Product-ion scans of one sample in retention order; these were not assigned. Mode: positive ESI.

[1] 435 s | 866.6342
60.0816 / 3%
86.0970 / 18%
125.0000 / 10%
184.0733 / 100%
185.0768 / 2%
808.5845 / 20%
809.5866 / 6%

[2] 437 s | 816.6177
60.0816 / 3%
86.0970 / 15%
125.0000 / 8%
184.0733 / 100%
185.0769 / 3%
758.5692 / 18%
759.5724 / 7%

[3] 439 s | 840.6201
60.0815 / 3%
86.0970 / 16%
124.9999 / 8%
184.0732 / 100%
185.0769 / 3%
782.5692 / 20%
783.5718 / 6%

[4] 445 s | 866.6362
60.0815 / 3%
86.0971 / 15%
124.9999 / 7%
184.0734 / 100%
185.0770 / 3%
605.5432 / 3%
808.5849 / 17%
809.5809 / 6%

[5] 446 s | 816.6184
60.0816 / 3%
86.0971 / 17%
125.0000 / 9%
184.0734 / 100%
185.0774 / 3%
758.5690 / 16%
759.5726 / 6%

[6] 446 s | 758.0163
60.0816 / 4%
86.0971 / 20%
125.0000 / 12%
184.0734 / 100%

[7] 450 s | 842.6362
60.0815 / 3%
86.0970 / 20%
104.1073 / 2%
125.0000 / 10%
184.0734 / 100%
185.0777 / 3%
784.5844 / 17%
785.5901 / 5%

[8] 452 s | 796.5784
60.0816 / 4%
71.0736 / 2%
86.0970 / 27%
125.0000 / 10%
162.9556 / 5%
184.0734 / 100%
185.0766 / 4%
737.4514 / 5%

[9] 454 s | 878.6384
86.0970 / 17%
125.0000 / 8%
146.9818 / 2%
184.0733 / 100%
185.0770 / 3%
820.5858 / 20%
821.5895 / 7%

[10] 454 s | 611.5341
95.0861 / 2%
98.0606 / 2%
280.2634 / 100%
281.2671 / 11%
490.4621 / 26%
491.4653 / 6%

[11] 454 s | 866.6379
60.0816 / 3%
71.0738 / 2%
86.0971 / 19%
125.0002 / 8%
146.9819 / 9%
184.0735 / 100%
185.0774 / 3%
806.5612 / 3%
807.5754 / 5%
808.5858 / 19%
809.5885 / 6%

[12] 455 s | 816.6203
60.0816 / 3%
86.0970 / 15%
125.0000 / 8%
184.0733 / 100%
185.0773 / 3%
758.5695 / 18%
759.5729 / 5%

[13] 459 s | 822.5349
60.0816 / 4%
71.0735 / 2%
86.0970 / 23%
87.1004 / 3%
125.0000 / 12%
162.9556 / 6%
184.0734 / 100%
185.0772 / 12%
186.0782 / 4%
763.4662 / 5%

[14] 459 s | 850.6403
60.0816 / 4%
86.0970 / 19%
125.0000 / 9%
146.9818 / 3%
184.0734 / 100%
781.5579 / 3%
792.5900 / 17%
793.5920 / 5%

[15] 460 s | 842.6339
60.0816 / 3%
86.0970 / 15%
125.0000 / 9%
184.0733 / 100%
185.0769 / 3%
784.5844 / 20%
785.5886 / 6%

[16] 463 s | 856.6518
60.0816 / 2%
86.0970 / 13%
125.0000 / 6%
184.0733 / 100%
185.0771 / 4%
544.3401 / 18%
545.3391 / 3%
766.5732 / 4%

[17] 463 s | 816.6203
60.0816 / 3%
86.0970 / 16%
125.0001 / 9%
184.0734 / 100%
185.0767 / 3%
758.5692 / 19%
759.5717 / 6%

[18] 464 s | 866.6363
60.0816 / 3%
86.0970 / 15%
125.0001 / 9%
184.0734 / 100%
185.0766 / 3%
808.5847 / 19%
809.5885 / 6%

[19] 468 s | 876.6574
71.0736 / 2%
86.0970 / 21%
125.0001 / 9%
146.9817 / 7%
184.0734 / 100%
185.0770 / 3%
807.5714 / 8%
808.5681 / 3%
818.6054 / 21%
819.6110 / 8%

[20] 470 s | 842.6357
60.0816 / 3%
86.0970 / 16%
125.0000 / 10%
184.0733 / 100%
185.0772 / 3%
784.5841 / 17%
785.5892 / 6%

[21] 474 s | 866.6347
60.0816 / 3%
86.0971 / 19%
125.0000 / 9%
146.9818 / 3%
184.0734 / 100%
185.0768 / 3%
808.5843 / 22%
809.5875 / 6%

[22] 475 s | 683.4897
57.0707 / 5%
67.0551 / 3%
69.0705 / 3%
71.0862 / 5%
73.0475 / 5%
78.0112 / 12%
81.0703 / 4%
91.0583 / 5%
95.0861 / 4%
225.0427 / 3%
239.0953 / 2%
252.2327 / 3%
285.0098 / 3%
299.0620 / 3%
316.2401 / 6%
352.2175 / 10%
355.0691 / 3%
359.0289 / 6%
429.0891 / 6%
562.4152 / 100%
563.4189 / 22%
638.4303 / 10%

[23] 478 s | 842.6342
60.0816 / 3%
86.0970 / 16%
124.9999 / 7%
184.0733 / 100%
185.0770 / 2%
784.5844 / 16%
785.5900 / 5%

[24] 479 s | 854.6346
60.0816 / 4%
86.0970 / 17%
125.0000 / 9%
184.0734 / 100%
185.0769 / 3%
796.5850 / 18%
797.5880 / 7%

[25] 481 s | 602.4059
59.0612 / 100%
60.0452 / 4%
280.2636 / 3%
512.4453 / 2%
526.4401 / 2%
530.4543 / 18%
531.4576 / 5%
566.4323 / 4%
602.4064 / 39%

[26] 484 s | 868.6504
86.0970 / 17%
125.0001 / 9%
184.0734 / 100%
185.0771 / 3%
810.6008 / 21%
811.6030 / 9%

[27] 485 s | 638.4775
59.0612 / 100%
71.0863 / 2%
91.9361 / 4%
95.0860 / 3%
352.2174 / 2%
562.4151 / 38%
563.4188 / 11%

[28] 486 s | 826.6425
60.0815 / 3%
86.0970 / 16%
125.0000 / 8%
184.0733 / 100%
185.0767 / 3%
768.5898 / 20%
769.5939 / 6%

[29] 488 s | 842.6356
60.0815 / 3%
86.0970 / 16%
125.0000 / 9%
184.0734 / 100%
185.0770 / 3%
784.5840 / 19%
785.5874 / 5%

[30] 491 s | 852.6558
60.0816 / 4%
86.0970 / 16%
104.1077 / 2%
125.0000 / 8%
184.0733 / 100%
185.0768 / 3%
794.6055 / 18%
795.6079 / 6%

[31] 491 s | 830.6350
60.0816 / 3%
86.0970 / 16%
125.0000 / 8%
184.0733 / 100%
185.0769 / 4%
772.5850 / 18%
773.5880 / 6%

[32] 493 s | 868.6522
86.0970 / 17%
125.0001 / 8%
184.0733 / 100%
185.0770 / 3%
810.6002 / 18%
811.6066 / 6%

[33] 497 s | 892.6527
86.0970 / 17%
125.0000 / 10%
184.0733 / 100%
185.0769 / 3%
834.6000 / 19%
835.6031 / 8%

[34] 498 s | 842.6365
60.0816 / 4%
86.0970 / 17%
125.0000 / 9%
146.9820 / 3%
184.0733 / 100%
185.0765 / 3%
784.5847 / 20%
785.5892 / 6%

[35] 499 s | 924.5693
67.0552 / 3%
71.0738 / 5%
71.0864 / 2%
81.0706 / 4%
86.0970 / 36%
91.0551 / 4%
93.0707 / 4%
95.0863 / 3%
119.0862 / 2%
125.0003 / 3%
133.1014 / 3%
146.9818 / 49%
184.0734 / 30%
651.5286 / 7%
673.5161 / 43%
674.5203 / 11%
797.5083 / 12%
798.5009 / 3%
856.5819 / 100%
857.5865 / 38%

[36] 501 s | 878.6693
86.0970 / 18%
125.0001 / 9%
184.0733 / 100%
820.6202 / 17%
821.6193 / 7%

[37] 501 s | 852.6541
60.0814 / 2%
86.0970 / 17%
104.1073 / 2%
125.0000 / 9%
184.0733 / 100%
185.0766 / 4%
794.6030 / 16%
795.6112 / 5%

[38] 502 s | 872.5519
71.0737 / 8%
86.0971 / 70%
87.1007 / 5%
91.0555 / 3%
91.9357 / 9%
124.9998 / 4%
161.9242 / 3%
162.9554 / 31%
166.8294 / 3%
184.0733 / 100%
185.0765 / 20%
186.0783 / 18%
191.0798 / 3%
444.7284 / 3%
469.9223 / 5%
689.4784 / 4%
813.4775 / 39%
813.6136 / 15%
814.4818 / 16%
872.5560 / 87%

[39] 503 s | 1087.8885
81.0705 / 3%
85.1019 / 2%
95.0860 / 4%
109.1015 / 2%
280.2626 / 3%
316.2390 / 4%
334.2505 / 61%
335.2534 / 6%
544.4491 / 100%
545.4522 / 16%

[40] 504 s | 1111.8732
508.4703 / 5%
530.4548 / 31%
531.4573 / 15%
532.4596 / 4%
566.4311 / 100%
567.4342 / 56%
568.4292 / 78%
569.4314 / 9%

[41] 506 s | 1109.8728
508.4708 / 4%
530.4541 / 22%
531.4568 / 3%
566.4308 / 100%
567.4343 / 17%

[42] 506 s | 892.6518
86.0970 / 17%
125.0000 / 8%
184.0734 / 100%
185.0769 / 3%
834.5999 / 21%
835.6040 / 7%

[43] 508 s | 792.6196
60.0816 / 3%
86.0970 / 15%
125.0000 / 7%
184.0733 / 100%
185.0770 / 3%
734.5690 / 22%
735.5724 / 7%

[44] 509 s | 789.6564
60.0816 / 3%
86.0970 / 13%
125.0000 / 8%
184.0733 / 100%
185.0768 / 3%
731.6052 / 12%
732.6110 / 3%

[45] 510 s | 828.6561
60.0816 / 3%
86.0970 / 16%
125.0000 / 8%
184.0733 / 100%
185.0770 / 3%
770.6053 / 17%
771.6086 / 6%

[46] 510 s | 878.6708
86.0971 / 18%
125.0001 / 8%
184.0734 / 100%
185.0773 / 3%
753.5859 / 2%
820.6205 / 20%
821.6248 / 7%

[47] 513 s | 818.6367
60.0816 / 3%
86.0970 / 15%
125.0000 / 8%
184.0733 / 100%
185.0769 / 3%
760.5849 / 19%
761.5875 / 4%

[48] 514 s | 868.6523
86.0970 / 18%
125.0000 / 9%
146.9817 / 3%
184.0733 / 100%
185.0768 / 2%
810.6005 / 19%
811.6039 / 5%

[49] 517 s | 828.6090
60.0816 / 3%
86.0970 / 19%
125.0001 / 10%
184.0734 / 100%
185.0766 / 3%
770.6000 / 2%
828.6105 / 8%

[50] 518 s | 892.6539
86.0970 / 21%
87.0813 / 3%
96.9119 / 2%
124.9999 / 5%
146.9815 / 3%
184.0736 / 100%
243.8168 / 2%
264.2695 / 4%
292.2317 / 3%
451.5224 / 3%
585.2647 / 2%
632.4526 / 3%
760.5876 / 4%
782.5620 / 3%
783.5784 / 3%
793.3055 / 3%
834.6017 / 20%

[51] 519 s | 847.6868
60.0815 / 4%
86.0970 / 18%
124.9999 / 9%
184.0734 / 100%
185.0771 / 3%
760.5839 / 17%
761.5876 / 5%

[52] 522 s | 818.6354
60.0816 / 4%
86.0970 / 15%
125.0000 / 7%
184.0733 / 100%
185.0771 / 2%
760.5851 / 20%
761.5890 / 6%

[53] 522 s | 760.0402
60.0816 / 4%
86.0970 / 19%
125.0000 / 10%
184.0733 / 100%

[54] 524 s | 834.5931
60.0816 / 4%
71.0735 / 2%
86.0970 / 24%
125.0000 / 11%
146.9818 / 6%
184.0734 / 100%
650.5233 / 3%
834.5982 / 12%

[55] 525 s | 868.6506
86.0970 / 16%
125.0000 / 8%
184.0733 / 100%
185.0767 / 3%
810.6004 / 21%
811.6026 / 7%

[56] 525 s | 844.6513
60.0817 / 3%
86.0970 / 20%
125.0000 / 8%
184.0734 / 100%
185.0768 / 3%
786.6002 / 19%
787.6057 / 6%

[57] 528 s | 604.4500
57.0707 / 4%
67.0551 / 3%
69.0706 / 4%
71.0862 / 3%
81.0705 / 5%
84.0813 / 3%
95.0861 / 5%
98.0970 / 3%
224.2370 / 5%
252.2321 / 9%
280.2638 / 4%
316.2399 / 4%
317.2432 / 4%
318.2371 / 12%
376.2437 / 4%
393.2600 / 4%
394.2529 / 11%
526.4388 / 4%
527.4419 / 48%
528.4371 / 100%
529.4396 / 20%
604.4578 / 3%

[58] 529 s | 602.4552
57.0706 / 3%
67.0550 / 2%
71.0862 / 3%
81.0705 / 3%
95.0862 / 4%
98.0970 / 3%
224.2370 / 4%
252.2318 / 7%
262.2542 / 2%
280.2637 / 4%
316.2400 / 16%
374.2453 / 5%
392.2564 / 12%
393.2610 / 2%
526.4390 / 100%
527.4418 / 28%
602.4528 / 4%

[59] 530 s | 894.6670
86.0970 / 16%
124.9999 / 10%
184.0733 / 100%
185.0773 / 3%
836.6154 / 19%
837.6187 / 8%

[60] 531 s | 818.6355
60.0816 / 3%
86.0970 / 15%
125.0001 / 8%
184.0733 / 100%
185.0768 / 3%
760.5845 / 18%
761.5880 / 6%

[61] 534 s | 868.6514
86.0970 / 16%
125.0000 / 9%
184.0733 / 100%
185.0767 / 3%
810.6006 / 19%
811.6044 / 7%

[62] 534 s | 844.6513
60.0816 / 4%
86.0970 / 18%
124.9999 / 9%
184.0733 / 100%
185.0769 / 3%
786.6002 / 17%
787.6019 / 5%

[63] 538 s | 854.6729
60.0814 / 3%
86.0970 / 16%
125.0000 / 7%
184.0734 / 100%
185.0763 / 3%
494.5654 / 4%
796.6199 / 18%
797.6243 / 5%

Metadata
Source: Homo sapiens
Preparation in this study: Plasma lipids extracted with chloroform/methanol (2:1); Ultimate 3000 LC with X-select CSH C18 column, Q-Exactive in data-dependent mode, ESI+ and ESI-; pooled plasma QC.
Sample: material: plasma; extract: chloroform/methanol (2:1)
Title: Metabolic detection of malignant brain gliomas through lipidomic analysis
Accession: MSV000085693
